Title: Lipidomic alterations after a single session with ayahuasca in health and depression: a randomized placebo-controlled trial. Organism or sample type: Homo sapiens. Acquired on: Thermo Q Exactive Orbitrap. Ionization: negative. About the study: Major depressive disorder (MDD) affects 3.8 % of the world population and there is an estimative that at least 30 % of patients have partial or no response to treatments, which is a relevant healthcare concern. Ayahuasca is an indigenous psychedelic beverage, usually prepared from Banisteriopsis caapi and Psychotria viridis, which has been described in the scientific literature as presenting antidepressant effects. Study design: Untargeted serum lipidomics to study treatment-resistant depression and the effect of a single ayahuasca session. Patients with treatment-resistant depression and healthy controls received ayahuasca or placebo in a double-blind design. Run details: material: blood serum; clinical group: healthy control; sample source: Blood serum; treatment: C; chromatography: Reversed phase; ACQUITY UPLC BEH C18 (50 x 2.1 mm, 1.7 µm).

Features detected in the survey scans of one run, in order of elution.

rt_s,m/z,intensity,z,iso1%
629,526.3317,3.9e5,-,-
629,256.9460,3.7e5,-,-
629,428.9153,3.6e5,-,-
629,437.0257,3.1e5,-,-
629,328.8849,2.7e5,-,-
629,416.9755,2.6e5,-,-
629,203.0299,2.5e5,-,-
629,469.0293,2.4e5,-,-
629,596.5257,2.2e5,-,-
629,550.8403,3.4e5,-,-
629,819.3130,3.4e5,-,-
629,203.9908,3.1e5,-,-
629,684.5977,3.0e5,-,-
629,294.8884,3.0e5,-,-
629,202.0297,2.6e5,-,-
629,141.0533,2.4e5,-,-
629,200.9451,2.2e5,-,-
630,661.3476,4.7e5,-,-
630,483.2637,4.5e5,-,-
630,733.5665,3.2e5,-,-
630,396.8767,3.0e5,-,-
630,364.8890,2.2e5,-,-
631,663.6293,4.0e5,-,-
631,572.8769,3.6e5,-,-
631,603.2517,3.6e5,1,62
631,537.6764,2.1e5,-,-
631,402.9978,2.0e5,-,-
631,659.3713,5.2e5,-,-
631,693.3389,4.1e5,-,-
631,285.0263,3.2e5,-,-
631,563.2828,2.9e5,-,-
631,144.1110,2.7e5,-,-
631,727.2819,2.1e5,-,-
631,287.9116,2.1e5,-,-
632,237.9928,4.5e5,-,-
632,290.8836,3.5e5,-,-
632,689.3091,2.8e5,-,-
632,362.9820,2.7e5,-,-
633,689.5581,4.6e5,-,-
633,635.3250,4.5e5,-,-
633,291.0078,4.3e5,-,-
633,209.0044,4.0e5,-,-
633,480.3255,3.9e5,-,-
633,408.8701,3.7e5,-,-
633,711.3433,3.6e5,-,-
633,598.3513,3.5e5,-,-
633,316.9246,3.2e5,-,-
633,670.5745,3.1e5,-,-
633,314.9807,2.9e5,-,-
633,707.6561,2.7e5,-,-
633,216.9890,2.6e5,-,-
633,345.1554,2.4e5,-,-
633,371.1712,2.4e5,-,-
633,389.1819,2.2e5,-,-
633,592.9218,2.1e5,-,-
633,124.8484,1.9e5,-,-
634,360.9769,4.5e5,-,-
634,630.3423,4.4e5,-,-
634,790.5607,4.2e5,-,-
634,869.6756,3.9e5,-,-
634,621.4735,3.8e5,-,-
634,156.9441,3.2e5,-,-
634,351.2210,3.1e5,-,-
634,158.1267,2.9e5,-,-
634,440.9495,2.5e5,-,-
634,725.2847,4.7e5,-,-
634,238.9897,4.4e5,-,-
634,314.9159,3.5e5,-,-
634,224.0235,3.0e5,-,-
634,496.8905,3.0e5,-,-
634,561.4523,3.0e5,-,-
634,457.9988,2.9e5,-,-
634,338.9136,2.8e5,-,-
635,474.8540,4.5e5,-,-
635,357.1921,2.9e5,-,-
635,487.2901,2.8e5,-,-
635,534.8213,2.3e5,-,-
635,438.9667,1.9e5,-,-
636,490.8734,5.2e5,-,-
636,141.0112,4.3e5,-,-
636,415.8880,2.7e5,-,-
636,199.0977,2.3e5,-,-
636,382.9156,2.3e5,-,-
637,370.8690,5.3e5,-,-
637,478.9337,4.4e5,-,-
637,567.3786,3.6e5,-,-
637,510.9186,3.2e5,-,-
637,442.9800,3.1e5,-,-
637,229.1081,2.3e5,-,-
637,544.2869,5.3e5,-,-
637,657.3165,2.8e5,-,-
637,512.8556,2.7e5,-,-
637,211.1339,2.3e5,-,-
637,330.9472,2.1e5,-,-
637,180.0666,2.0e5,-,-
638,675.5210,4.9e5,-,-
638,373.0106,3.3e5,-,-
638,361.1872,2.7e5,-,-
638,612.3669,2.7e5,-,-
638,686.5691,2.5e5,-,-
638,235.9537,2.4e5,-,-
639,141.0227,4.9e5,-,-
639,711.3043,4.2e5,-,-
639,334.9930,3.2e5,-,-
639,500.9167,2.7e5,-,-
639,416.9419,2.5e5,-,-
639,217.0883,2.5e5,-,-
639,543.3247,2.3e5,-,-
639,126.9872,2.2e5,-,-
639,643.3557,2.2e5,-,-
639,332.8838,2.1e5,-,-
639,581.4343,5.1e5,-,-
639,750.3044,4.6e5,1,67
639,674.3496,4.4e5,1,53
639,688.3109,4.3e5,-,-
639,301.1660,4.0e5,-,-
639,445.2581,3.7e5,-,-
639,328.8847,3.2e5,-,-
639,608.4536,3.2e5,-,-
639,472.9173,3.1e5,-,-
639,241.1449,3.0e5,-,-
639,769.3670,3.0e5,-,-
639,334.9387,2.6e5,-,-
639,431.0299,2.3e5,-,-
640,855.5940,3.4e5,-,-
640,156.9985,2.8e5,-,-
640,280.9793,2.1e5,-,-
641,396.9828,4.0e5,-,-
641,216.0044,3.3e5,-,-
641,572.8771,3.1e5,-,-
641,557.3010,2.8e5,-,-
641,469.0294,2.3e5,-,-
641,703.6608,2.3e5,-,-
641,314.8734,1.9e5,-,-
642,141.0112,4.3e5,-,-
642,275.0262,3.2e5,-,-
642,285.0263,3.1e5,-,-
642,561.3262,2.5e5,-,-
642,178.9782,2.4e5,-,-
642,726.2855,2.2e5,-,-
642,418.9132,5.2e5,-,-
642,715.3953,3.0e5,-,-
642,186.1137,2.1e5,-,-
642,768.3166,2.0e5,-,-
643,516.9354,5.2e5,-,-
643,196.9944,4.6e5,-,-
643,141.0214,4.5e5,-,-
643,418.9677,4.0e5,-,-
643,708.4978,3.7e5,-,-
643,185.1184,3.0e5,-,-
643,447.3334,2.8e5,-,-
643,464.0159,2.8e5,-,-
643,396.3929,2.6e5,-,-
643,876.3024,2.3e5,-,-
644,509.3523,4.6e5,-,-
644,724.2882,4.4e5,-,-
644,705.6763,4.2e5,-,-
644,156.0013,4.1e5,-,-
644,323.2207,3.2e5,-,-
644,449.0982,3.2e5,-,-
644,287.0447,3.0e5,-,-
644,898.3489,2.9e5,-,-
644,257.0521,2.3e5,-,-
644,418.9548,2.1e5,-,-
644,643.5557,5.3e5,-,-
644,874.3044,4.9e5,-,-
644,838.3276,4.5e5,-,-
644,873.3032,4.4e5,-,-
644,302.9991,3.9e5,-,-
644,306.0267,3.1e5,-,-
644,585.3319,3.0e5,-,-
644,537.3046,2.9e5,-,-
644,742.2993,2.6e5,-,-
644,376.8915,2.3e5,-,-
644,660.5538,1.9e5,-,-
645,574.9656,4.7e5,-,-
645,568.3534,4.5e5,-,-
645,639.2644,2.3e5,-,-
645,309.2051,1.9e5,-,-
646,494.8994,4.3e5,-,-
646,394.9790,3.9e5,-,-
646,654.4956,3.1e5,-,-
646,312.8991,2.3e5,-,-
646,294.8886,2.3e5,-,-
646,431.0300,2.2e5,-,-
647,875.3022,5.4e5,-,-
647,551.3629,4.9e5,-,-
647,653.4922,4.0e5,-,-
647,549.5254,3.5e5,-,-
647,457.9990,3.0e5,-,-
647,202.9970,3.0e5,-,-
647,362.9820,2.9e5,-,-
647,813.3362,2.7e5,-,-
647,225.1133,2.1e5,-,-
647,183.0331,3.4e5,-,-
647,113.0608,3.3e5,-,-
647,492.9624,3.0e5,-,-
647,500.9164,2.6e5,-,-
647,369.3013,2.5e5,-,-
647,334.9386,2.5e5,-,-
647,141.0616,2.5e5,-,-
647,187.0977,2.3e5,-,-
648,365.0319,3.6e5,-,-
648,358.9618,2.5e5,-,-
649,125.0431,2.4e5,-,-
649,173.0818,2.3e5,-,-
649,345.2284,2.2e5,-,-
649,209.9342,2.1e5,-,-
649,448.9969,3.9e5,-,-
649,605.4624,3.3e5,-,-
649,403.2338,2.7e5,-,-
649,661.5260,2.7e5,-,-
649,150.0019,2.4e5,-,-
649,156.9984,2.3e5,-,-
650,415.2338,2.6e5,-,-
650,556.8572,2.5e5,-,-
650,327.2542,2.5e5,-,-
651,372.8863,4.2e5,-,-
651,202.0295,3.5e5,-,-
651,897.3485,3.2e5,-,-
651,820.5111,2.8e5,-,-
651,195.9332,2.5e5,-,-
651,227.1654,2.4e5,-,-
651,327.1450,2.3e5,-,-
651,255.1239,2.1e5,-,-
652,257.0521,3.0e5,-,-
652,303.1450,2.9e5,-,-
652,592.9218,2.5e5,-,-
652,647.6344,2.3e5,-,-
652,224.9931,1.9e5,-,-
652,623.5737,5.2e5,-,-
652,629.4916,4.8e5,-,-
652,494.5027,3.4e5,-,-
652,749.7029,2.3e5,-,-
652,350.8503,2.3e5,-,-
653,655.5081,4.8e5,1,65
653,350.9479,2.7e5,-,-
653,290.8838,2.3e5,-,-
654,764.5236,4.5e5,-,-
654,318.0368,3.2e5,-,-
654,549.3653,2.4e5,-,-
654,141.0533,2.1e5,-,-
654,747.7229,3.6e5,-,-
654,473.2796,3.1e5,-,-
654,213.0155,2.5e5,-,-
654,572.8762,2.3e5,-,-
654,417.2497,1.9e5,-,-
655,416.9759,3.3e5,-,-
655,459.3277,3.0e5,-,-
655,478.9858,2.7e5,-,-
655,141.0124,2.6e5,-,-
655,373.2231,1.7e5,-,-
656,791.7499,2.9e5,-,-
656,217.0170,2.0e5,-,-
656,287.0446,1.9e5,-,-
656,297.0082,3.3e5,-,-
656,651.2466,2.4e5,-,-
656,408.8701,2.4e5,-,-
656,803.7493,2.2e5,-,-
656,748.7270,2.0e5,-,-
657,217.0138,5.0e5,-,-
657,356.9751,4.5e5,-,-
657,621.0019,3.0e5,-,-
657,389.2183,2.0e5,-,-
658,508.5178,3.9e5,-,-
658,334.9385,1.7e5,-,-
659,377.9668,3.0e5,-,-
659,483.0013,2.7e5,-,-
659,317.0186,2.6e5,-,-
659,338.2398,2.6e5,-,-
659,556.3050,2.5e5,-,-
659,387.1666,2.2e5,-,-
659,365.1378,2.0e5,-,-
659,949.8564,5.3e5,1,69
659,437.4364,4.7e5,-,-
659,866.5922,4.5e5,-,-
659,925.8108,3.0e5,1,60
659,125.0432,2.5e5,-,-
659,303.1817,2.1e5,-,-
660,627.5601,4.8e5,-,-
660,531.2845,3.6e5,-,-
660,469.0294,3.3e5,-,-
660,264.1607,2.6e5,-,-
660,345.1920,2.3e5,-,-
660,661.5259,1.9e5,-,-
660,101.0608,1.8e5,-,-
661,301.0109,2.7e5,-,-
661,198.9756,2.5e5,-,-
661,401.1819,2.4e5,-,-
661,689.6819,1.9e5,-,-
662,610.3884,5.3e5,-,-
662,457.9990,2.5e5,-,-
662,833.7965,2.3e5,-,-
662,227.0927,2.2e5,-,-
662,275.0263,2.1e5,-,-
662,496.3134,1.7e5,-,-
663,351.2210,4.4e5,-,-
663,433.2081,2.5e5,-,-
663,199.1341,2.5e5,-,-
663,372.8863,1.9e5,-,-
664,345.2286,2.1e5,-,-
664,503.2859,1.8e5,-,-
664,694.6358,4.8e5,-,-
664,475.2553,2.9e5,-,-
664,203.9999,2.6e5,-,-
664,772.5291,2.5e5,-,-
664,202.9970,2.4e5,-,-
664,140.9724,2.1e5,-,-
664,228.0454,2.1e5,-,-
664,285.1347,2.0e5,-,-
664,269.1396,1.9e5,-,-
664,325.2005,1.7e5,-,-
665,1005.5554,3.3e5,-,-
665,485.3075,2.8e5,-,-
665,796.5116,2.6e5,-,-
665,403.2337,2.3e5,-,-
665,456.9346,2.1e5,-,-
665,457.2456,1.7e5,-,-
666,789.7706,3.2e5,-,-
666,224.0233,2.8e5,-,-
666,355.0108,2.7e5,-,-
666,740.5236,2.9e5,-,-
666,375.2390,2.2e5,-,-
666,301.0778,1.9e5,-,-
667,701.5944,5.3e5,-,-
667,459.2604,3.2e5,-,-
667,287.1502,2.1e5,-,-
668,749.5537,4.7e5,1,64
668,889.5128,4.4e5,-,-
668,1003.6074,3.7e5,-,-
668,776.5756,3.5e5,-,-
668,536.5497,3.2e5,-,-
668,739.5883,2.5e5,-,-
668,351.2521,2.4e5,-,-
668,543.2302,1.9e5,-,-
669,194.9887,2.9e5,-,-
669,1004.5551,4.0e5,-,-
669,1007.5848,3.1e5,-,-
669,915.5607,2.6e5,-,-
669,1067.5515,2.3e5,-,-
669,643.5550,2.2e5,-,-
670,839.5754,4.8e5,-,-
670,217.0138,4.3e5,-,-
670,158.1267,3.3e5,-,-
670,287.0447,2.9e5,-,-
670,294.1796,2.2e5,-,-
671,925.5781,4.2e5,1,71
671,876.5744,3.6e5,-,-
671,875.5719,3.5e5,-,-
671,702.5966,2.8e5,-,-
671,1043.5289,2.5e5,-,-
671,565.3788,2.3e5,-,-
671,1064.5751,1.9e5,-,-
671,419.2651,1.8e5,-,-
672,1003.5532,5.3e5,-,-
672,1004.6090,3.1e5,-,-
672,391.1976,2.8e5,-,-
672,1057.5802,2.6e5,-,-
672,385.1877,2.4e5,-,-
672,977.9235,2.1e5,-,-
672,285.2711,3.4e5,-,-
672,919.5682,3.1e5,-,-
672,447.2239,2.8e5,-,-
672,209.0673,2.2e5,-,-
672,303.1814,2.1e5,-,-
673,799.5534,4.2e5,1,74
673,1076.5938,2.8e5,-,-
673,489.1908,2.4e5,-,-
673,1075.5934,2.3e5,-,-
674,867.6057,4.9e5,-,-
674,881.6217,4.5e5,-,-
674,479.4836,3.5e5,-,-
674,487.2908,3.1e5,-,-
674,964.5522,2.8e5,-,-
674,748.5846,2.6e5,-,-
674,447.2714,2.5e5,-,-
674,489.2709,2.4e5,-,-
674,676.2927,2.3e5,-,-
674,531.3175,2.2e5,-,-
674,102.8508,2.0e5,-,-
674,199.0456,5.4e5,-,-
674,831.5886,5.3e5,-,-
674,801.8072,5.0e5,-,-
674,217.0135,4.3e5,-,-
674,871.5927,3.2e5,-,-
674,1113.5680,2.9e5,-,-
674,951.5662,2.3e5,-,-
674,311.2594,1.8e5,-,-
674,561.2892,1.8e5,-,-
675,408.1903,2.6e5,-,-
675,403.2702,2.5e5,-,-
675,173.0042,2.1e5,-,-
675,311.2229,1.9e5,-,-
675,200.1738,1.8e5,-,-
676,882.6244,3.6e5,-,-
676,125.0432,2.7e5,-,-
677,802.8111,3.5e5,-,-
677,257.0520,3.3e5,-,-
677,549.5252,2.2e5,-,-
677,961.5531,4.6e5,1,78
